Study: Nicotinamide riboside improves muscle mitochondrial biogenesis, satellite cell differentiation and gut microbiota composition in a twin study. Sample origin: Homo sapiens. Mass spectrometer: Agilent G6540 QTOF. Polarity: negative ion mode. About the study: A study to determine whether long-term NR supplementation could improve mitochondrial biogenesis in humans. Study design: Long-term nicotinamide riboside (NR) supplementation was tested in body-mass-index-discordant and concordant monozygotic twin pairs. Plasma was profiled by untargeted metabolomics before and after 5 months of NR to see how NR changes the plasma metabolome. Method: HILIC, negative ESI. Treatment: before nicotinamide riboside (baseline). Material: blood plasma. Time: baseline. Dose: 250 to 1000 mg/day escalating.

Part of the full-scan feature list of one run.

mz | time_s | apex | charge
404.997 | 238 | 9.6e2 | -
274.993 | 238 | 9.1e2 | -
119.036 | 238 | 8.9e2 | -
428.992 | 238 | 8.9e2 | -
897.008 | 238 | 8.3e2 | -
592.994 | 238 | 8.1e2 | -
423.001 | 238 | 1.2e3 | -
524.998 | 238 | 1.1e3 | -
580.994 | 238 | 1.1e3 | -
466.998 | 238 | 1.0e3 | -
444.986 | 238 | 1.0e3 | -
514.999 | 238 | 9.5e2 | -
598.995 | 238 | 9.3e2 | -
382.998 | 239 | 1.2e3 | -
256.987 | 239 | 1.1e3 | -
370.998 | 239 | 1.0e3 | -
688.999 | 239 | 1.0e3 | -
118.993 | 239 | 9.0e2 | -
508.999 | 239 | 8.5e2 | -
320.993 | 239 | 8.1e2 | -
300.993 | 240 | 1.1e3 | -
654.998 | 240 | 1.1e3 | -
414.996 | 240 | 1.1e3 | -
328.990 | 240 | 9.5e2 | -
721.008 | 240 | 9.5e2 | -
322.996 | 240 | 8.9e2 | -
344.996 | 240 | 8.5e2 | -
717.001 | 240 | 1.2e3 | -
338.997 | 240 | 1.0e3 | -
390.994 | 240 | 1.0e3 | -
578.998 | 240 | 9.7e2 | -
765.001 | 240 | 9.7e2 | -
681.003 | 240 | 9.6e2 | -
819.008 | 240 | 9.4e2 | -
526.995 | 240 | 8.4e2 | -
400.994 | 241 | 1.3e3 | -
322.993 | 241 | 1.2e3 | -
460.991 | 241 | 1.1e3 | -
420.996 | 241 | 1.0e3 | -
392.992 | 241 | 1.0e3 | -
576.999 | 241 | 9.8e2 | -
793.005 | 241 | 9.1e2 | -
669.001 | 241 | 8.9e2 | -
719.004 | 241 | 8.5e2 | -
594.998 | 241 | 1.2e3 | -
412.996 | 241 | 1.1e3 | -
348.996 | 241 | 1.0e3 | -
627.002 | 241 | 1.0e3 | -
560.997 | 241 | 9.0e2 | -
332.997 | 242 | 1.3e3 | -
555.001 | 242 | 1.2e3 | -
645.000 | 242 | 1.1e3 | 1
472.992 | 242 | 1.0e3 | -
388.994 | 242 | 1.0e3 | -
354.995 | 242 | 1.0e3 | -
811.016 | 242 | 9.5e2 | -
304.990 | 242 | 9.4e2 | -
336.992 | 242 | 9.4e2 | -
677.002 | 242 | 9.3e2 | -
662.997 | 242 | 9.2e2 | -
835.012 | 242 | 8.2e2 | -
737.003 | 243 | 1.1e3 | -
508.990 | 243 | 1.0e3 | -
659.000 | 243 | 9.5e2 | 1
366.991 | 243 | 9.2e2 | -
348.992 | 243 | 9.1e2 | -
701.005 | 243 | 8.8e2 | -
670.999 | 243 | 8.7e2 | -
795.002 | 243 | 8.6e2 | -
741.000 | 243 | 8.4e2 | -
268.991 | 243 | 1.1e3 | -
344.989 | 243 | 1.1e3 | -
488.989 | 243 | 1.0e3 | -
436.993 | 243 | 9.7e2 | -
530.997 | 243 | 9.5e2 | -
478.994 | 243 | 9.2e2 | -
777.005 | 243 | 8.2e2 | -
853.011 | 243 | 8.1e2 | -
434.993 | 244 | 1.2e3 | -
597.002 | 244 | 1.1e3 | -
442.993 | 244 | 1.0e3 | -
556.999 | 244 | 9.8e2 | -
585.001 | 244 | 9.6e2 | -
298.995 | 244 | 9.4e2 | -
724.999 | 244 | 9.1e2 | -
640.998 | 244 | 8.7e2 | -
456.999 | 244 | 8.3e2 | -
569.003 | 244 | 1.2e3 | -
426.989 | 244 | 1.2e3 | -
422.998 | 244 | 1.0e3 | -
664.998 | 244 | 9.8e2 | -
600.996 | 244 | 9.4e2 | -
564.996 | 245 | 1.1e3 | -
656.994 | 245 | 9.5e2 | -
262.994 | 245 | 9.5e2 | -
506.988 | 245 | 9.1e2 | -
661.001 | 245 | 8.4e2 | -
344.984 | 246 | 1.2e3 | -
481.002 | 246 | 1.1e3 | -
484.994 | 246 | 9.3e2 | -
